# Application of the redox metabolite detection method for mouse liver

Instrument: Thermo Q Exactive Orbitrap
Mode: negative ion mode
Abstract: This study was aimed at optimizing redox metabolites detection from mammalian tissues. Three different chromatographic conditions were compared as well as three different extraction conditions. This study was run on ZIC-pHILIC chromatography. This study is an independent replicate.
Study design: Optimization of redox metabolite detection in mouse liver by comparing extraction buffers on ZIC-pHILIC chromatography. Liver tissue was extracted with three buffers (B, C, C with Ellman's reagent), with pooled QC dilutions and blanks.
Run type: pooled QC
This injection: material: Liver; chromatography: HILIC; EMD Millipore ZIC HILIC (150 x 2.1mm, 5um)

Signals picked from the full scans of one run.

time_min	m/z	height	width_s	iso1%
0.58	115.076	3.6e5	9	-
0.98	91.022	8.8e5	32	-
1.64	94.981	2.5e6	15	-
1.74	865.508	5.0e5	7	54
1.74	819.522	4.4e5	9	53
1.76	885.555	2.0e6	9	49
1.76	747.521	6.4e5	9	50
1.76	857.524	6.3e5	9	57
1.76	810.533	5.9e5	10	51
1.76	834.532	5.7e5	9	53
1.81	762.513	1.4e6	18	45
1.81	738.511	5.5e5	18	46
1.83	325.184	1.3e6	15	22
1.84	866.561	2.0e6	16	54
1.84	842.561	1.9e6	22	51
1.84	283.264	1.6e6	16	19
1.84	311.169	1.4e6	12	20
1.84	327.233	1.0e6	10	25
1.84	265.148	9.3e5	12	12
1.84	764.527	5.6e5	18	40
1.84	297.153	4.8e5	12	16
1.86	298.943	5.7e6	6	4
1.86	281.249	4.4e6	14	20
1.86	303.233	7.5e5	10	21
1.86	816.544	4.3e5	19	45
1.86	870.592	3.9e5	33	-
1.91	255.233	8.7e6	12	18
1.91	422.997	3.8e6	10	19
1.91	379.007	3.4e6	10	16
1.91	279.233	2.6e6	12	18
1.91	253.217	1.6e6	13	17
1.91	374.245	9.5e5	12	23
1.91	333.014	5.6e5	9	16
1.91	766.544	4.6e5	31	48
1.91	242.013	4.1e5	9	11
1.91	845.580	3.6e5	25	-
1.94	818.559	3.3e6	30	48
1.94	364.991	1.8e6	8	14
1.94	408.981	1.8e6	8	17
1.94	153.997	1.1e6	10	6
1.94	350.976	5.6e5	9	13
1.94	846.592	5.2e5	42	49
1.94	318.998	4.1e5	8	12
1.99	226.018	2.0e6	10	11
1.99	599.321	6.7e5	13	28
1.99	619.291	6.6e5	12	35
1.99	821.578	5.2e5	42	-
2.06	480.310	6.6e5	17	29
2.09	584.358	1.8e6	17	30
2.09	498.290	1.2e6	10	27
2.09	452.279	1.1e6	15	24
2.09	230.997	7.2e5	6	8
2.09	201.023	6.7e5	9	9
2.09	212.002	6.1e5	18	9
2.09	135.971	5.3e5	21	-
2.09	478.294	4.7e5	15	27
2.09	437.268	3.6e5	16	24
2.11	580.327	9.3e5	15	31
2.11	321.044	1.3e6	9	16
2.11	409.236	1.1e6	15	19
2.11	582.343	7.7e5	16	33
2.11	604.326	3.9e5	14	-
2.14	171.139	3.1e6	12	12
2.14	165.041	8.5e5	12	5
2.16	556.327	5.5e6	15	27
2.16	512.269	6.2e5	15	28
2.19	135.971	7.1e5	13	-
2.28	514.284	2.9e6	12	28
2.31	398.102	6.9e5	7	20
2.33	94.981	2.7e6	49	-
2.41	172.098	1.6e6	7	7
2.41	120.999	1.0e6	7	-
2.43	155.986	2.3e6	7	7
2.43	115.076	1.1e6	9	6
2.43	309.102	9.7e5	5	12
2.43	254.698	7.3e5	5	25
2.43	428.112	4.8e5	5	22
2.43	199.976	4.2e5	7	-
2.45	414.097	1.9e6	4	20
2.46	135.057	3.7e5	7	-
2.46	202.109	3.6e5	6	-
2.53	172.991	5.8e5	9	7
2.66	185.009	4.0e5	13	8
2.76	135.971	6.8e5	46	-
2.78	91.022	1.0e6	115	3
2.86	94.981	2.8e6	58	-
2.86	115.076	4.3e5	18	-
2.86	121.029	3.6e5	78	-
2.96	148.994	4.2e6	75	8
2.96	120.999	1.4e6	60	7
3.01	157.014	2.4e6	14	8
3.08	178.992	8.0e6	73	8
3.08	115.076	4.2e5	42	-
3.16	117.056	3.6e5	16	-
3.18	154.963	3.7e5	6	-
3.23	121.041	2.2e6	13	6
3.23	414.097	7.7e5	21	-
3.23	365.975	6.2e5	17	16
3.26	187.025	6.0e5	15	9
3.28	410.960	1.1e6	16	16
3.28	91.022	8.8e5	4	-
3.31	222.982	1.6e6	38	8
3.31	144.067	1.2e6	16	6
3.31	446.971	8.3e5	37	17
3.31	135.971	7.8e5	8	-
3.31	458.909	4.1e5	25	17
3.33	122.991	6.4e5	9	-
3.38	134.047	7.9e5	16	6
3.38	138.986	4.2e5	6	-
3.41	426.937	2.7e7	14	16
3.41	292.965	1.1e6	15	12
3.41	135.971	8.6e5	24	-
3.41	338.958	5.6e5	16	11
3.41	183.066	4.3e5	15	-
3.43	126.968	9.3e5	19	6
3.46	110.991	2.2e6	15	-
3.46	87.045	3.7e5	25	-
3.48	184.961	6.4e6	18	7
3.48	154.963	2.3e6	19	7
3.48	228.951	1.3e6	19	-
3.48	153.992	5.4e5	10	-
3.58	110.991	4.0e6	4	-
3.65	813.926	3.7e5	10	-
3.68	185.009	3.5e6	18	11
3.68	258.004	7.5e5	4	-
3.68	258.008	4.4e5	3	-
3.70	812.923	1.3e6	43	-
3.70	398.967	1.3e6	3	-
3.70	416.947	7.9e5	63	-
3.70	257.872	4.4e5	9	-
3.73	162.002	9.9e5	9	-
3.75	110.991	1.0e7	10	-
3.75	153.993	3.5e6	9	-
3.75	229.959	9.6e5	23	-
3.75	214.995	6.3e5	22	-
3.75	306.967	5.6e5	7	-
3.78	258.008	6.6e5	3	-
3.78	168.045	6.3e5	6	-
3.78	197.977	5.7e5	10	-
3.78	233.977	5.2e5	6	-
3.80	261.519	4.3e5	23	-
3.80	257.970	4.3e6	13	-
3.80	394.944	2.7e6	13	-
3.80	275.972	1.9e6	22	-
3.80	308.990	1.2e6	21	12
3.80	201.021	1.0e6	21	-
3.80	123.994	9.9e5	25	-
3.80	243.985	7.5e5	11	-
3.80	197.480	7.0e5	7	-
3.80	395.008	6.8e5	16	-
3.80	212.018	6.6e5	10	-
3.80	262.989	5.0e5	22	-
3.80	228.996	4.6e5	23	-
3.80	82.996	4.5e5	13	-
3.80	307.004	4.4e5	12	-
3.80	286.971	3.7e5	4	-
3.83	257.967	6.3e6	20	-
3.83	154.985	3.2e6	22	-
3.83	230.981	2.7e6	19	-
3.83	258.004	1.4e6	13	-
3.83	794.939	1.3e6	22	-
3.83	256.974	1.3e6	13	-
3.83	234.969	9.6e5	3	-
3.83	111.994	9.4e5	22	-
3.83	301.011	7.3e5	21	-
3.83	228.008	6.8e5	14	-
3.83	205.974	5.6e5	13	-
3.83	229.016	4.6e5	12	-
3.85	394.965	6.9e8	26	16
3.85	306.985	9.1e7	25	12
3.85	259.984	8.8e7	23	-
3.85	169.992	4.1e7	25	7
3.85	197.987	4.0e7	25	8
3.85	350.975	2.8e7	23	15
3.85	273.976	2.0e7	22	-
3.85	122.991	1.6e7	23	-
3.85	261.980	6.9e6	22	-
3.85	260.992	6.5e6	23	-
3.85	138.020	6.2e6	25	-
3.85	107.991	3.6e6	23	-
3.85	258.000	2.8e6	16	-
3.85	203.995	2.5e6	22	-
3.85	217.987	2.1e6	21	-
3.85	204.979	2.1e6	22	-
3.85	193.008	2.0e6	26	-
3.85	261.973	1.9e6	12	-
3.85	201.002	1.3e6	22	-
3.85	164.989	1.1e6	21	-
3.85	106.996	1.0e6	19	-
3.85	112.987	9.6e5	15	-
3.85	202.987	8.3e5	19	-
3.85	123.986	7.0e5	21	-
3.85	189.979	5.5e5	15	-
3.85	234.985	5.2e5	3	-
3.85	215.987	5.0e5	7	-
3.87	277.975	1.9e6	22	-
3.87	153.997	5.6e7	26	7
3.87	790.942	4.8e7	25	37
3.87	303.975	1.5e7	23	16
3.87	196.979	9.3e6	23	-
3.87	200.018	7.3e6	25	-
3.87	205.987	4.0e6	23	14
3.87	228.013	3.9e6	22	16
3.87	276.987	2.9e6	14	-
3.87	244.973	2.2e6	16	-
3.87	216.979	1.9e6	22	-
3.87	201.992	1.8e6	19	-
3.87	151.981	1.6e6	25	-
3.87	135.986	1.5e6	16	-
3.87	228.979	1.5e6	10	-
3.87	139.985	1.4e6	15	-
3.87	87.885	1.4e6	25	-
3.87	98.743	1.3e6	28	-
3.87	214.987	1.3e6	19	-
3.87	87.883	1.2e6	25	-
3.87	185.969	9.8e5	23	-
3.87	212.984	9.4e5	15	-
3.87	184.023	7.3e5	16	-
3.87	124.987	7.1e5	15	-
3.87	159.985	5.7e5	15	-
3.87	87.995	5.5e5	18	-
3.87	87.996	5.5e5	19	-
3.87	91.773	3.7e5	18	-
3.89	226.009	7.1e5	11	-
3.90	257.982	1.0e9	23	13
3.90	138.986	1.2e8	23	7
3.90	229.987	9.7e7	23	12
3.90	152.989	6.8e7	23	6
3.90	275.979	2.1e7	22	8
3.90	110.991	1.4e7	15	-
3.90	242.982	5.5e6	21	-
3.90	199.010	5.4e6	23	14
3.90	394.992	4.5e6	25	-
3.90	233.981	3.2e6	22	11
3.90	172.023	2.8e6	23	-
3.90	274.980	2.6e6	21	-
3.90	215.995	2.0e6	23	-
3.90	394.930	1.5e6	16	-
3.90	398.956	1.3e6	19	-
3.90	225.997	1.1e6	15	-
3.90	198.002	9.8e5	19	-
3.90	134.007	9.4e5	22	-
3.90	174.002	8.2e5	23	-
3.90	352.981	6.9e5	6	-
3.90	241.974	5.0e5	10	-
3.90	78.906	5.0e5	25	-
3.92	260.987	7.9e6	21	5
3.92	227.005	5.9e6	22	-
3.92	124.994	2.7e6	23	-
3.92	199.983	2.7e6	19	-
3.92	175.010	1.6e6	22	-
3.92	171.015	1.5e6	26	-
3.92	177.979	1.1e6	21	-
3.92	277.995	8.6e5	28	-
3.92	168.045	7.8e5	12	-
3.92	259.963	7.1e5	15	-
3.92	197.480	7.1e5	9	-
3.92	123.999	6.9e5	25	-
3.92	82.996	6.7e5	9	-
3.92	197.977	5.0e5	6	-
3.92	305.978	4.1e5	18	-
3.92	286.971	4.0e5	4	-
3.95	232.974	6.2e6	23	-
3.95	213.992	4.8e6	21	-
3.95	395.000	1.5e6	15	-
3.95	135.986	1.2e6	10	-
3.95	168.984	1.2e6	22	-
3.95	261.996	9.1e5	26	-
3.95	94.996	4.9e5	19	-
3.97	245.982	1.8e6	22	-
3.97	188.984	6.7e5	4	-
3.97	258.090	4.4e5	6	-
4.00	307.004	4.7e5	9	-
4.00	189.992	3.8e5	6	-
4.00	256.236	3.8e5	189	-
4.02	321.985	9.6e5	30	-
4.02	153.992	2.3e6	6	-
4.02	813.927	6.7e5	13	-
4.02	121.030	5.4e5	139	-
4.02	135.971	4.9e5	7	-
4.05	143.108	1.1e6	205	-
4.05	103.040	1.1e6	18	-
4.06	394.944	1.4e6	7	-
4.07	75.009	6.2e5	15	-
4.07	241.217	4.6e5	84	-
4.09	394.931	7.4e5	6	-
4.09	279.233	4.0e5	98	-
4.17	199.170	6.2e5	248	-
4.22	135.971	8.6e5	16	-
4.24	89.024	4.1e5	46	-
4.32	218.103	5.7e5	21	-
4.39	91.022	9.2e5	62	-
4.49	110.991	4.9e5	9	-
4.52	134.047	3.9e5	40	-
4.54	166.018	8.2e5	10	-
4.57	228.013	4.3e6	24	-
4.57	272.002	1.8e6	24	-
4.57	276.017	6.5e5	24	-
4.57	110.991	5.2e5	21	-
4.57	269.039	5.0e5	21	-
4.59	245.015	5.0e5	24	-
4.59	94.981	3.1e6	28	-
4.59	758.970	1.2e6	26	37
4.59	135.971	8.7e5	7	3
4.62	362.993	5.9e6	23	14
4.62	275.013	5.5e6	23	-
4.62	198.015	1.1e6	26	-
4.62	166.018	9.7e5	12	4
4.62	726.997	5.0e5	18	28
4.64	229.016	5.0e5	24	-
4.64	91.022	9.4e5	8	-
4.64	181.051	5.4e5	21	11
4.67	111.020	1.0e6	5	-
4.69	94.981	3.1e6	15	-
4.69	103.040	9.4e5	8	-
4.74	129.019	4.8e5	38	-
4.89	89.024	2.5e6	6	-
4.92	164.072	2.6e6	21	11
4.94	111.020	3.7e6	21	5
4.94	103.040	1.8e6	20	-
4.94	138.986	1.4e6	9	-
4.94	135.971	1.1e6	11	-
4.94	311.169	5.0e5	151	-
4.96	243.062	5.7e5	21	-
4.97	265.044	3.9e5	21	-
4.99	426.937	5.8e5	6	16
4.99	306.058	3.8e5	20	9
5.04	94.981	3.1e6	53	-
5.04	129.019	3.8e5	11	-
5.12	89.024	5.3e7	12	-
5.17	91.022	9.2e5	24	-
5.19	138.986	9.8e5	14	-
5.19	200.020	3.9e5	26	-
5.27	89.025	7.4e7	6	-
5.27	91.029	5.6e5	27	-
5.29	135.031	1.1e6	21	6
5.29	91.040	3.9e5	20	-
5.32	394.966	2.9e7	3	16
5.32	187.042	9.5e6	23	6
5.32	306.985	2.4e6	3	11
5.32	186.046	2.3e6	23	7
5.32	135.971	8.2e5	9	-
5.32	790.942	8.1e5	6	43
5.34	89.024	7.4e7	11	4
5.39	147.030	3.7e5	24	-
5.44	221.012	4.9e5	6	7
5.47	790.942	5.4e5	6	-
5.49	91.022	6.6e5	9	-
5.52	135.971	5.9e5	6	-
5.54	89.024	2.3e7	8	-
5.57	193.072	3.8e5	21	8
5.59	130.087	4.7e6	23	6
5.59	274.000	6.0e5	30	-
5.69	395.968	3.5e6	4	-
5.69	364.991	2.8e6	23	14
5.69	396.960	1.8e6	4	15
5.69	790.942	6.0e5	6	35
5.72	89.024	6.6e6	11	-
5.74	128.035	5.0e5	9	-
5.82	89.024	4.0e6	16	-
5.85	196.073	4.6e5	13	10
5.85	217.083	4.3e5	13	10
5.89	128.035	1.6e6	10	6
5.92	267.073	6.2e6	18	11
5.94	135.031	2.1e6	16	6
5.96	394.965	2.7e7	3	17
5.96	257.981	3.4e6	7	13
5.96	306.985	2.0e6	3	12
6.04	129.019	1.5e6	16	-
6.09	91.022	9.2e5	48	-
6.09	116.072	5.9e5	18	4
6.12	173.009	8.5e5	28	-
6.12	142.999	5.2e5	16	6
6.14	347.026	3.7e5	21	16
6.14	129.019	1.5e6	13	-
6.17	394.965	2.3e7	4	16
6.17	257.982	4.0e6	4	-
6.17	306.985	1.8e6	4	11
6.17	259.985	4.3e5	4	-
6.17	259.977	3.8e5	4	-
6.17	229.987	3.7e5	4	-
6.19	187.073	2.2e6	18	8
6.19	124.991	1.2e6	9	-
6.19	203.083	8.9e5	21	-
6.19	147.030	3.8e5	42	-
6.27	187.025	2.8e6	18	8
6.27	124.991	1.2e6	9	3
6.29	394.965	1.1e7	3	17
6.29	306.985	7.4e5	3	12
6.29	154.999	3.9e5	18	-
6.32	94.981	2.8e6	27	-
6.32	254.015	5.6e5	54	-
6.37	394.966	2.0e7	4	16
6.37	257.982	2.7e6	4	14
6.37	306.985	1.4e6	4	12
6.37	135.971	1.0e6	54	-
6.37	790.942	6.4e5	5	-
6.47	394.966	8.1e6	4	16
6.47	257.982	1.0e6	4	13
6.47	135.971	8.8e5	11	-
